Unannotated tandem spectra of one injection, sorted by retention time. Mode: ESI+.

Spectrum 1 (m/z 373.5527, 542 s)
107.0389: 3
108.0447: 23
109.0644: 4
110.0480: 4
119.0381: 8
120.0423: 8
125.0748: 7
126.0726: 3
128.9647: 3
134.0634: 5
136.0620: 100
137.0585: 10
148.0341: 3
160.0795: 3
160.9207: 2
163.0744: 3
176.9099: 5
190.9445: 4
204.0687: 4
207.9029: 3
209.0417: 2
214.0603: 2
229.8605: 4
239.0670: 4
240.0769: 4
242.8593: 2
280.8852: 5
320.0362: 14

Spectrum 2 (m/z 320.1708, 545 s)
100.0198: 5
100.0518: 45
101.0458: 55
103.8734: 6
121.0441: 35
126.0605: 29
126.1173: 6
128.0569: 28
128.9457: 23
128.9650: 16
135.0435: 14
136.9337: 30
140.9209: 31
143.0114: 19
152.8998: 18
152.9841: 5
155.0789: 20
156.8808: 14
158.9214: 7
159.8857: 6
168.2141: 5
172.9530: 16
183.9051: 27
184.9088: 48
184.9684: 7
187.8293: 6
202.9079: 100
207.9963: 5
211.7781: 5
215.2679: 5
224.8701: 10
225.2539: 5
232.0347: 6
237.2339: 13
249.1212: 7
262.8610: 30

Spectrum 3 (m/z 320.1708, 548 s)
100.0445: 98
107.0852: 40
116.9192: 14
126.0705: 9
127.0094: 6
129.0658: 4
133.8407: 4
138.8678: 9
142.8565: 19
152.8922: 23
159.8939: 43
176.1448: 4
178.9464: 36
184.8962: 4
188.8981: 14
191.8514: 4
192.9220: 7
202.9055: 100
211.9843: 4
214.8093: 9
240.8395: 18
256.1099: 4
279.2204: 4
285.0473: 5

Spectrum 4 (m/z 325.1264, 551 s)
101.0618: 4
107.0484: 3
122.9783: 20
126.8802: 4
133.0064: 23
134.0691: 6
134.8894: 16
178.9093: 7
184.8905: 23
189.8649: 20
196.9172: 10
202.9064: 100
204.0442: 4
204.8993: 4
219.8671: 28
220.9211: 57
231.0063: 3
266.9422: 3
274.0162: 32
291.6866: 4
316.9691: 4

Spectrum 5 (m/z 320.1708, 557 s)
100.0449: 100
100.9207: 10
101.0506: 20
102.9416: 22
136.9180: 10
136.9795: 4
150.1683: 4
172.8852: 4
184.8958: 31
184.9392: 11
185.0691: 7
189.8782: 5
195.1401: 4
202.9056: 75
205.0837: 4
211.9677: 4
215.8543: 4
220.9295: 18
225.0120: 15
228.1373: 4
253.0566: 10
260.2693: 4
262.8085: 6
273.7585: 5
273.9543: 6
308.9263: 4
311.2946: 4

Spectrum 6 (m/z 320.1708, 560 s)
100.0469: 58
100.1131: 10
100.9566: 12
101.1329: 8
107.0830: 19
107.1234: 6
108.0408: 6
108.0671: 8
115.0843: 12
117.9794: 6
125.0660: 37
128.9971: 33
129.0196: 20
134.0500: 13
136.9299: 22
140.8999: 7
150.9243: 23
154.0415: 41
159.9002: 40
159.9450: 13
159.9798: 9
161.1281: 24
161.8857: 8
165.0075: 5
180.8881: 6
181.9072: 23
182.8645: 5
188.9156: 100
188.9830: 8
192.2150: 9
202.9178: 57
205.8955: 6
220.9194: 39
234.8712: 13
248.1469: 5
254.9855: 11

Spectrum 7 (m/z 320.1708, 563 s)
100.0134: 8
100.0449: 100
103.9037: 7
108.0426: 70
110.9754: 39
120.9564: 21
121.1022: 7
125.0616: 16
125.0869: 7
133.8980: 18
143.0123: 24
152.9064: 22
167.9030: 9
171.1149: 6
172.9330: 17
182.9360: 14
184.8960: 45
187.8681: 6
195.8364: 6
198.8815: 24
200.1003: 20
202.9311: 11
216.8556: 14
220.9188: 30
223.8198: 6
246.8206: 7
283.2794: 6
301.2672: 6

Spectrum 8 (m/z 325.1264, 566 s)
115.0533: 3
140.9087: 7
148.0531: 6
171.8593: 13
174.8731: 15
177.0058: 3
181.8661: 10
190.0769: 5
194.0995: 8
200.9176: 7
202.9076: 100
203.0856: 2
219.8775: 7
220.9127: 12
231.8234: 5
249.8244: 8

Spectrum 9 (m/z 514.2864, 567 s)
100.0492: 47
101.0473: 7
105.0304: 13
123.0726: 5
136.0620: 32
140.0231: 6
142.0900: 5
143.0719: 100
150.8195: 6
175.0802: 13
175.1157: 8
178.9454: 5
208.9019: 54
235.1236: 21
271.3094: 6
271.9226: 6
312.0331: 6
325.8769: 26
329.1405: 30
380.8096: 5
384.8081: 5
397.7961: 7
402.8246: 12
408.7995: 5
413.1878: 7
465.7570: 6
477.8822: 26
477.9787: 5
490.2635: 6

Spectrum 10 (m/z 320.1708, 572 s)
100.0470: 100
100.0847: 13
101.0488: 89
101.1278: 6
108.0837: 22
112.9665: 14
123.0009: 24
123.0406: 13
125.0683: 21
142.9315: 17
149.8986: 5
160.9215: 13
162.9090: 16
171.0596: 13
174.8616: 42
182.9026: 9
182.9468: 7
184.9046: 5
186.9036: 19
188.9154: 6
193.1015: 27
193.1595: 7
199.8806: 15
202.1533: 10
202.2233: 7
202.9097: 48
213.8477: 7
220.9152: 25
249.1509: 4
268.0848: 7
315.9511: 5

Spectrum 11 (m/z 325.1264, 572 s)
100.0484: 19
104.0325: 7
137.0181: 5
140.9458: 14
146.0719: 23
148.9660: 20
154.9651: 6
158.9005: 9
178.8589: 9
184.8853: 68
202.9048: 100
203.0070: 17
214.8596: 16
220.9065: 24
227.8687: 60
227.9665: 5
234.1299: 10
241.9212: 5
252.7966: 5
278.2742: 5
298.2838: 5
317.7521: 6

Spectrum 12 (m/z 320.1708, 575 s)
100.0452: 100
100.0971: 6
101.1289: 6
101.9296: 3
108.0424: 23
125.0588: 30
128.9427: 6
152.9635: 22
153.0501: 28
157.9577: 12
159.8919: 5
159.9550: 4
180.7927: 8
184.9143: 16
184.9681: 3
187.0099: 5
188.9210: 4
202.9056: 33
219.9442: 4
220.9206: 6
231.0281: 4
249.9195: 3

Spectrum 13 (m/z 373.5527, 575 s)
105.0445: 8
108.0437: 30
109.0483: 6
109.0784: 3
119.0425: 5
120.0793: 5
124.0516: 3
125.0696: 4
132.0732: 3
136.0614: 100
136.9299: 11
138.0939: 3
147.1153: 2
149.0186: 2
150.0502: 5
151.0563: 5
152.1042: 5
156.0331: 6
172.0886: 3
202.9770: 4
204.0487: 6
229.8801: 8
238.0338: 6
251.7847: 2
253.8385: 4
256.0386: 3
262.8839: 3
271.8387: 7
280.8791: 7
284.0334: 2
286.0438: 2
320.0425: 2

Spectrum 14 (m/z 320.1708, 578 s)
100.0477: 100
104.9894: 9
111.9130: 7
122.9430: 39
142.9444: 5
145.0126: 21
145.0436: 8
150.8461: 13
152.8990: 20
152.9469: 4
184.9025: 38
195.8897: 7
197.9548: 9
202.9072: 40
204.9218: 24
216.8142: 4
220.9305: 12
228.9489: 9
228.9983: 5
240.8687: 13
251.2516: 4
252.8424: 40
263.7949: 4
275.2078: 4
295.2936: 4
297.1894: 4
302.7196: 4
315.1760: 4

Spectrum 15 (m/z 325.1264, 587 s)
119.0319: 54
122.9419: 21
134.9288: 16
134.9818: 6
136.0634: 27
142.0831: 44
144.8774: 22
152.9025: 11
157.9859: 14
159.0544: 5
167.0492: 13
184.0398: 13
184.9226: 14
202.9047: 100
203.1366: 23
207.8750: 5
220.9268: 18
221.2378: 15
248.9341: 6
315.7197: 9
319.2437: 8

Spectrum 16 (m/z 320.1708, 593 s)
100.0463: 100
100.1161: 3
112.1188: 4
121.1621: 3
122.9472: 9
125.0550: 16
125.0923: 3
126.0506: 13
134.9161: 5
136.9324: 5
138.0613: 23
138.1275: 3
144.0842: 4
179.9810: 3
183.0000: 4
184.9066: 5
202.9085: 11
214.8658: 10
215.0897: 3
220.9178: 19
225.9275: 3
281.7534: 26
281.8386: 3
283.0405: 3
290.8885: 4
298.3530: 3
308.8483: 6

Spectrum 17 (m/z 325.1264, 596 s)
100.9891: 7
102.9501: 8
108.8937: 6
110.9776: 25
113.9738: 5
120.9502: 14
128.8708: 5
140.9184: 31
140.9798: 5
158.9698: 20
168.9038: 46
168.9563: 8
178.9023: 10
187.0951: 13
187.1266: 9
194.8699: 33
202.9029: 100
203.8806: 8
204.9208: 15
220.9250: 38
222.0729: 16
223.2011: 7
232.8744: 34
235.8937: 5
244.2864: 5
262.8712: 33
297.2956: 5
307.7703: 5
319.2945: 5
322.8014: 8

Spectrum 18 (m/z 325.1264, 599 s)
106.8659: 15
110.9868: 13
112.9876: 53
121.0272: 23
137.0517: 6
140.9530: 15
140.9866: 9
152.9018: 34
152.9837: 6
153.8935: 17
153.9350: 13
156.0956: 92
174.9119: 19
174.9458: 11
178.8751: 46
178.9340: 6
183.8099: 6
192.1367: 6
202.9072: 92
204.9200: 13
208.7994: 7
208.9199: 100
209.0938: 9
211.0958: 25
222.8976: 8
231.9295: 6
242.9819: 7
244.8793: 17
246.8698: 19
246.9126: 6
293.8023: 6
311.8288: 7
316.0811: 18

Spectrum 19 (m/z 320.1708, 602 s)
100.0476: 100
100.1172: 6
101.0533: 18
105.0686: 10
105.0975: 6
116.9979: 11
118.9154: 10
120.9146: 63
122.9384: 18
129.9074: 52
130.8860: 30
136.0668: 13
140.9534: 10
144.8608: 23
144.8916: 11
149.8847: 17
156.0869: 5
161.8926: 12
161.9335: 6
183.9123: 9
183.9498: 6
184.8955: 19
185.0206: 15
198.8894: 12
201.0502: 9
201.9509: 17
202.8936: 17
204.1013: 5
218.0635: 6
223.0780: 14
231.2606: 10
235.0689: 7
240.8569: 16
256.0825: 27

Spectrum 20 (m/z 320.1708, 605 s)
100.0497: 100
108.0476: 20
108.9170: 15
108.9710: 8
110.8693: 8
122.0548: 48
122.9113: 21
122.9453: 6
125.9034: 10
133.0631: 60
133.9211: 14
136.9344: 24
140.9477: 39
143.0045: 16
145.0042: 17
145.0276: 14
159.9123: 31
169.1701: 16
172.9249: 49
178.1810: 7
183.1168: 18
184.8951: 17
192.1043: 17
193.0871: 55
200.9159: 7
201.7769: 6
202.9053: 62
204.8603: 34
220.9239: 44
276.8275: 16
277.2676: 6
281.1252: 6

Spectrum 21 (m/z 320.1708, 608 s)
100.0447: 100
108.8729: 15
109.0284: 50
109.0780: 11
112.1493: 5
122.9118: 5
136.0752: 5
136.9142: 12
144.9178: 25
152.1860: 16
170.0989: 22
176.9828: 6
184.8905: 6
186.9223: 22
200.1525: 26
202.9116: 50
205.0022: 25
232.1222: 12
262.8813: 5
267.1953: 7
284.2553: 5

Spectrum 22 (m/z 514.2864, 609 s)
100.0462: 100
101.0199: 21
101.0675: 4
104.9923: 4
112.0871: 4
117.0854: 8
129.1055: 9
132.0452: 6
143.0709: 4
159.1079: 31
159.1547: 6
177.1771: 4
180.0845: 4
252.1599: 13
252.1959: 7
256.1482: 4
260.9890: 6
294.1287: 36
294.3438: 4
296.2673: 6
309.1297: 5
312.2150: 4
332.8323: 4
338.3696: 6
343.9661: 4
371.7872: 5
386.1680: 4
387.3051: 5
391.7651: 24
391.8226: 7
392.7433: 9
396.1481: 8
406.2668: 4
469.2129: 4
480.1260: 4
505.0251: 4

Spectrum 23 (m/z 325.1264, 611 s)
105.8857: 4
110.8556: 4
124.0797: 23
132.8792: 37
146.9146: 83
147.0247: 7
162.1229: 6
167.8136: 5
168.9135: 15
170.8590: 31
172.8492: 4
176.8848: 10
178.9006: 8
178.9888: 9
185.1268: 19
188.9102: 15
197.1366: 19
199.8665: 5
202.9114: 31
205.1071: 58
220.9178: 100
221.9871: 6
230.7729: 4
243.2554: 8
244.8291: 12
251.9690: 6
266.0830: 6
291.1204: 11
315.3282: 8
323.1629: 5

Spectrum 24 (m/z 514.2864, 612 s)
100.0477: 100
101.0455: 6
103.0342: 10
109.1157: 4
117.0661: 39
117.1505: 3
141.1022: 8
146.0683: 3
146.1514: 6
191.0633: 4
230.9805: 4
236.9431: 4
311.7539: 8
312.0435: 6
312.2050: 4
313.7950: 10
320.3289: 3
340.2392: 4
349.6910: 3
364.7786: 9
370.8482: 4
375.1323: 8
382.3639: 6
387.0844: 13
415.9486: 29
418.7068: 3
419.0939: 10
420.1605: 4
473.4633: 3
499.4065: 4

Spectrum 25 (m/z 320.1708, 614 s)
100.0504: 69
100.9844: 7
101.0503: 30
101.0927: 5
102.9441: 19
103.9595: 8
118.9292: 7
119.0461: 58
125.0578: 59
129.0561: 8
142.8759: 6
150.9018: 71
158.8855: 16
173.1219: 13
180.9897: 30
182.0448: 6
182.9029: 64
184.9003: 79
185.0112: 5
185.0796: 18
195.8811: 39
202.9052: 100
202.9781: 7
207.1021: 13
214.8262: 7
215.8720: 25
223.0818: 7
235.8159: 7
242.8904: 15
255.8366: 40
255.8878: 8
280.1199: 13

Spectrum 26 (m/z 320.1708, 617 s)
100.0086: 3
100.0487: 45
101.0126: 12
101.0569: 8
106.9607: 28
116.9747: 13
129.9022: 7
136.9257: 6
140.9527: 4
142.0839: 8
143.0234: 23
144.9061: 9
158.9677: 3
163.8258: 19
163.9622: 9
165.9066: 8
176.9541: 15
182.9057: 18
198.8909: 9
201.9161: 8
202.9077: 100
217.1493: 15
287.9735: 3

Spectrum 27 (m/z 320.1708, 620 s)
100.0466: 100
100.1229: 4
113.0968: 3
121.9624: 10
125.0628: 6
135.1148: 8
145.8954: 3
153.8913: 3
158.0956: 3
159.9431: 6
160.9528: 4
161.9053: 4
172.0736: 19
178.9796: 7
182.8940: 8
184.9037: 35
202.9021: 61
216.1674: 3
216.8891: 12
220.9189: 18
242.8777: 32
242.9545: 3
243.0622: 3
261.0826: 5
272.2720: 8
294.0280: 3
296.7537: 3
299.7092: 3

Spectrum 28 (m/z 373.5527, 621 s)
108.0443: 56
108.1025: 3
109.0451: 5
119.0390: 11
120.0395: 23
123.0609: 3
124.0570: 2
130.0670: 2
136.0035: 4
136.0617: 100
137.0578: 7
148.9081: 6
172.0406: 3
178.0867: 2
182.8363: 8
187.0693: 6
192.8490: 5
198.8838: 7
204.0581: 6
222.0708: 3
222.9980: 5
236.9326: 2
268.1310: 9
269.8316: 4
280.8828: 3
289.7700: 2
312.1636: 4
320.0382: 3

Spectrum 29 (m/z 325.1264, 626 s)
105.0277: 6
131.1193: 5
138.9481: 13
140.9526: 10
156.8835: 41
162.9049: 20
172.9324: 7
180.8929: 31
184.8975: 36
184.9309: 21
185.0324: 7
186.9050: 38
186.9903: 5
187.0138: 7
193.8588: 5
201.9454: 18
202.9046: 100
202.9904: 7
203.0312: 6
216.9238: 21
220.9150: 47
232.8561: 16
238.0797: 5
250.9447: 6
285.8023: 7

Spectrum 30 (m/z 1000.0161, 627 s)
119.1593: 5
126.0433: 4
201.2569: 6
229.9332: 5
320.8881: 4
328.1214: 7
352.4351: 5
366.7874: 7
403.1919: 4
408.4042: 5
427.0411: 4
456.9927: 4
503.8041: 6
510.4144: 5
514.1070: 5
516.7452: 5
531.4278: 10
581.5372: 9
625.2787: 4
692.5793: 8
703.3244: 4
703.9009: 5
712.6461: 4
737.6705: 18
767.4710: 5
781.5193: 4
796.4731: 6
809.8876: 8
836.3057: 5
855.1588: 5
858.6611: 4
950.6953: 5
964.1486: 100
964.5302: 5
972.0500: 20

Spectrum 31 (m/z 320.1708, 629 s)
100.0485: 100
100.0996: 5
101.0467: 21
106.0861: 4
108.0837: 4
114.9636: 5
122.0215: 12
125.0634: 29
134.8921: 14
151.8961: 18
160.9089: 9
176.0497: 6
178.9778: 23
182.9071: 5
202.8305: 11
202.9066: 14
203.0768: 12
220.9196: 16
232.8656: 5
244.8778: 7
249.9786: 4
278.0457: 5
307.0884: 5

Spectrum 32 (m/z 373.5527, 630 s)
108.0429: 13
109.0441: 3
119.0336: 6
123.0560: 6
125.0657: 4
134.0562: 3
136.0616: 100
136.9374: 8
156.8842: 3
158.0557: 3
159.0638: 5
160.0603: 3
162.0466: 5
178.0812: 3
200.9203: 4
204.0620: 10
219.0776: 4
289.8951: 6

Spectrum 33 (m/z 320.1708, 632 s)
100.0469: 100
100.1200: 3
100.9966: 6
101.0644: 10
116.1489: 3
125.0572: 34
125.1198: 3
128.9372: 4
130.8736: 10
130.9424: 3
134.9363: 10
135.8680: 7
144.9155: 14
146.8431: 4
148.9048: 6
148.9910: 10
149.0409: 3
155.8824: 11
157.9215: 12
160.9120: 14
160.9951: 3
181.9042: 3
200.9331: 5
202.9012: 38
202.9913: 4
212.8972: 5
215.1059: 8
232.8677: 5
275.1534: 7
277.7874: 3

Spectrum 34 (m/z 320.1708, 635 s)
100.0483: 100
100.0922: 13
101.0472: 14
101.1112: 4
104.9408: 8
112.9234: 7
120.9460: 26
121.0151: 5
130.8710: 11
131.0130: 3
136.0549: 3
136.9358: 10
137.9915: 3
140.9596: 21
142.8155: 4
159.9077: 10
180.9134: 4
183.9114: 14
186.9148: 51
187.0098: 5
187.0882: 3
188.9103: 8
200.9247: 5
202.9027: 36
215.8036: 3
230.8744: 5
232.8723: 11
290.1147: 5
296.9231: 3

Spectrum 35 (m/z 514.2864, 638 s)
100.0492: 100
105.1449: 7
108.0449: 22
123.0104: 6
135.0910: 16
139.0416: 33
161.0548: 6
161.0916: 8
168.0441: 7
184.0577: 27
206.0111: 6
215.9805: 7
220.9344: 8
229.8858: 36
231.8249: 7
247.2660: 13
266.2286: 12
273.7377: 6
288.3018: 16
289.9179: 11
300.7894: 8
305.8251: 7
332.2109: 5
346.8314: 16
357.1814: 10
360.4324: 9
447.8036: 8
450.4934: 6
486.4810: 6
490.3396: 6
499.8380: 8
512.4783: 7

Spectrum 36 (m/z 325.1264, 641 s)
108.8870: 7
124.9360: 18
128.9455: 27
129.0433: 9
135.1018: 6
136.8737: 17
148.9239: 24
166.9525: 23
167.0063: 6
172.9565: 15
175.1587: 9
202.9095: 81
204.9735: 7
220.9170: 100
224.1236: 6
224.8959: 13
226.1857: 9
228.1786: 6
236.0434: 7
244.8955: 6
266.7853: 6

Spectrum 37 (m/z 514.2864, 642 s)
100.0489: 25
100.1000: 5
113.0594: 28
133.0831: 25
139.9335: 5
176.0887: 100
191.0818: 23
193.8289: 12
199.1790: 31
216.8896: 13
232.9288: 6
233.0675: 13
275.8254: 7
277.9019: 6
298.1303: 6
320.7609: 5
336.8445: 13
343.8175: 4
377.1220: 14
385.0606: 6
385.7632: 4
414.8735: 4
422.7322: 4
453.9158: 8
456.1848: 44
456.2527: 8
465.7968: 4
493.7554: 4

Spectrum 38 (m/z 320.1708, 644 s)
100.0481: 100
100.1298: 7
101.0474: 12
101.0742: 8
110.0634: 17
126.8351: 5
130.8858: 10
143.0393: 7
151.9030: 18
152.9011: 33
154.9020: 9
160.9582: 15
166.0770: 29
171.1083: 8
178.0447: 21
178.1518: 6
180.8956: 19
182.9035: 5
190.9450: 12
202.8110: 6
202.9098: 65
202.9809: 8
203.1780: 6
214.8607: 12
220.9222: 53
229.1227: 6
238.8739: 17
256.8281: 60
278.2625: 5
300.8500: 5
317.9668: 5

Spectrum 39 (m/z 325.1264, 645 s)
102.9609: 31
120.8736: 10
120.9046: 32
140.9563: 8
158.9181: 31
158.9588: 12
172.8622: 6
184.8996: 29
202.9120: 100
202.9740: 5
220.9054: 20
222.9054: 36
224.9045: 9
227.8669: 9
232.1038: 4
251.0521: 5
254.8572: 6
302.9388: 4
312.0533: 6
320.9968: 5
321.6622: 5

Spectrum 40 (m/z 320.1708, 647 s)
100.0463: 100
100.9178: 7
101.0493: 16
102.0506: 12
111.0470: 27
125.0655: 15
132.9138: 7
133.9482: 15
143.1087: 4
146.9320: 9
155.9733: 36
156.1152: 4
183.1743: 5
184.8690: 9
184.9141: 12
190.8541: 21
192.8438: 5
202.9113: 37
203.7741: 5
220.9146: 48
230.9889: 5
240.8521: 8
263.7998: 4
292.7239: 4

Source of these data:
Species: Homo sapiens
Instrument: 6530 QTOF
Sample: time: 4 h
Project: sildenafil human invitro metabolites as time
Tags: sildenafil, metabolism
